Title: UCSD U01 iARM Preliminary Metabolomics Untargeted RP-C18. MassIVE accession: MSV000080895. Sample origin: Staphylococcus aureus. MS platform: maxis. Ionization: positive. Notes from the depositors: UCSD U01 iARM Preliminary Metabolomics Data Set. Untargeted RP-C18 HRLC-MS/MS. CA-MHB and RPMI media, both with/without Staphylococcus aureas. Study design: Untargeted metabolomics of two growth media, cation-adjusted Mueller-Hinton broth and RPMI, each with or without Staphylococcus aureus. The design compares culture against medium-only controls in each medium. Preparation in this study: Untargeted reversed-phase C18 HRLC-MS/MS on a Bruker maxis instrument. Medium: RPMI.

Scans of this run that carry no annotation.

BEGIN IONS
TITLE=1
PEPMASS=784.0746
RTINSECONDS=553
117.0928 100
157.1057 30
175.1351 91
186.1288 64
195.0076 16
219.1796 14
229.1438 16
233.1794 29
234.1823 21
255.1606 34
255.2012 16
258.1599 15
273.1879 14
291.2245 19
342.7970 16
351.2342 15
371.2461 38
387.2338 15
389.2588 25
390.3463 18
429.2256 13
429.2931 20
430.2900 14
447.2948 23
503.3254 20
592.5473 19
603.4319 24
END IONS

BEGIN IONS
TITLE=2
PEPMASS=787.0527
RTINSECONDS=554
115.0773 5
117.0935 15
118.0954 3
130.8722 3
131.0428 3
157.1046 4
157.1260 3
175.1367 13
186.1258 6
215.1508 5
222.9867 3
234.1768 4
284.8163 4
285.9833 3
291.2585 3
420.8771 3
429.2850 5
487.3291 3
505.3381 4
738.5045 4
783.2170 4
785.2769 4
785.5464 16
787.0541 100
END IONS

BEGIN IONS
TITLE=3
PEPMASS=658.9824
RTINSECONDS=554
99.0825 53
104.0801 75
115.0786 95
117.0941 100
132.1077 67
149.0517 45
157.1304 75
158.1285 62
175.1426 54
184.8945 50
189.0602 49
233.1778 43
251.1272 70
255.1535 50
274.1141 67
278.1773 66
342.7726 53
371.2480 83
393.1636 56
513.8626 62
542.4320 49
543.0619 60
615.4897 52
650.0411 44
END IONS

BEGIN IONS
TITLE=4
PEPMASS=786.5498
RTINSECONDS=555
117.0931 12
118.0962 6
175.1357 8
176.1395 4
186.1270 4
215.1717 3
233.1797 12
244.1692 6
284.8161 3
285.8178 3
291.2184 7
302.2086 4
313.2039 3
314.1961 5
371.2437 9
389.2556 8
404.7688 3
447.2998 5
448.3026 3
505.3428 5
545.3676 3
603.4162 3
679.4777 5
737.5037 6
738.5106 3
777.5672 3
786.5492 100
END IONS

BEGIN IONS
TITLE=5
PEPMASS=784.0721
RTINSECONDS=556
100.0891 14
117.0934 94
159.1463 24
175.1361 100
181.1919 15
186.1282 24
215.1495 34
233.1791 30
244.1718 16
255.1588 21
274.1885 15
286.7260 14
291.2224 47
293.7125 15
313.1997 22
314.2054 14
331.2116 16
389.2567 21
407.3036 21
429.2868 24
445.2805 19
447.2909 23
481.3167 15
505.3474 22
506.3504 14
544.3816 17
545.3667 23
546.3779 19
563.3828 22
564.3814 17
621.4295 36
698.4505 16
719.4981 37
END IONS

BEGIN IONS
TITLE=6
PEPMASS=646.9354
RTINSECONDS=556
97.1065 35
107.9770 25
108.0844 27
117.0969 20
133.0986 20
157.1240 32
159.0126 20
176.9939 22
184.8872 23
200.1260 29
203.1266 21
204.9382 20
205.0606 29
213.1118 22
283.2760 22
284.8407 23
316.0241 21
336.2117 28
353.2316 23
354.2201 20
371.1687 25
418.3675 28
429.2826 23
457.2923 41
473.2691 21
475.2865 24
539.8502 23
579.9447 21
601.4734 25
623.4454 30
623.9427 23
625.9136 44
646.9357 100
END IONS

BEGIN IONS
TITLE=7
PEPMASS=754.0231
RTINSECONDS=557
87.0472 100
99.1126 10
115.0785 19
117.0938 37
145.0861 16
157.1226 26
175.1368 10
176.1006 10
198.9762 11
200.1248 21
203.1296 41
234.1803 10
258.1691 10
261.1717 43
293.2143 11
341.1946 10
359.2104 14
377.2609 10
399.2388 19
417.2490 21
533.3376 19
649.4240 12
650.4243 11
707.4553 11
733.5018 20
733.9997 26
END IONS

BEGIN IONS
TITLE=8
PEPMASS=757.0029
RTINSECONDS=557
87.0462 10
99.0822 4
108.9435 3
183.0235 3
197.1164 5
200.1249 5
203.1279 13
204.1330 5
229.1411 4
261.1118 3
287.1797 3
319.2104 4
341.1901 6
351.2657 3
359.2029 4
417.2441 7
475.2861 5
487.3303 4
533.3394 3
540.3567 3
573.1361 3
591.3882 4
704.4681 6
710.4944 3
733.5015 7
734.0030 5
741.8961 3
746.7448 3
748.5119 4
757.0018 100
END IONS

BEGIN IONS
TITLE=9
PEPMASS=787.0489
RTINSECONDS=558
93.9433 7
117.0927 7
147.1035 8
157.1083 25
175.1342 16
186.1249 13
195.0037 11
206.1603 7
226.7654 7
233.0773 8
234.1803 13
262.1697 6
270.1216 6
282.8169 6
302.1835 8
318.9915 8
332.2093 7
371.2365 8
385.7565 9
435.0376 7
505.3470 8
506.3511 7
515.2125 8
546.3782 7
563.3741 7
565.3860 8
603.4623 7
669.4555 11
676.0297 8
756.4990 7
756.9871 7
757.4990 8
758.0493 7
785.5239 16
785.5473 18
787.0526 100
END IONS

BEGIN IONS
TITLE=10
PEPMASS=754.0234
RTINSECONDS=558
87.0472 100
88.0506 9
107.9725 9
115.0794 13
117.0943 21
145.0895 16
157.1240 10
175.1347 13
198.9766 11
200.1230 24
203.1283 35
216.9296 8
233.1738 11
261.1707 14
284.8329 8
319.2147 11
399.2392 9
417.2474 27
457.2841 15
475.2975 14
534.3289 8
591.3738 24
649.4189 13
698.9774 8
705.4719 10
707.4608 11
733.4927 23
733.9924 21
734.4876 12
735.2398 8
END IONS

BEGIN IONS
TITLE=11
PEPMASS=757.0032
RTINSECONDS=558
62.0595 4
76.8911 3
85.8721 4
87.0461 12
101.0995 4
115.0801 3
118.0979 4
145.0896 4
200.1252 3
203.1292 12
204.1298 6
261.1712 5
284.8265 5
287.1844 3
319.2079 7
341.1907 7
417.2503 10
475.2866 8
531.3233 5
533.3326 5
539.3403 3
573.3613 3
591.3732 5
603.4132 4
649.4161 5
675.9415 5
707.4581 3
733.4982 11
734.0022 4
734.9943 4
757.0006 100
END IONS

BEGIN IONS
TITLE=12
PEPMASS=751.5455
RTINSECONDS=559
87.0458 94
99.0829 26
115.0779 28
117.0924 39
138.1120 16
145.0882 33
145.1090 14
173.1243 21
175.0600 15
175.1339 21
198.9729 15
200.1203 38
203.1305 100
229.1514 13
233.1776 17
255.1637 27
261.1751 34
309.2321 18
319.2169 33
341.1968 21
399.2368 34
417.2503 54
457.2947 15
475.2903 28
533.3482 14
591.3813 29
603.4132 14
708.4556 16
727.4600 13
748.4959 18
748.5545 14
749.5016 15
END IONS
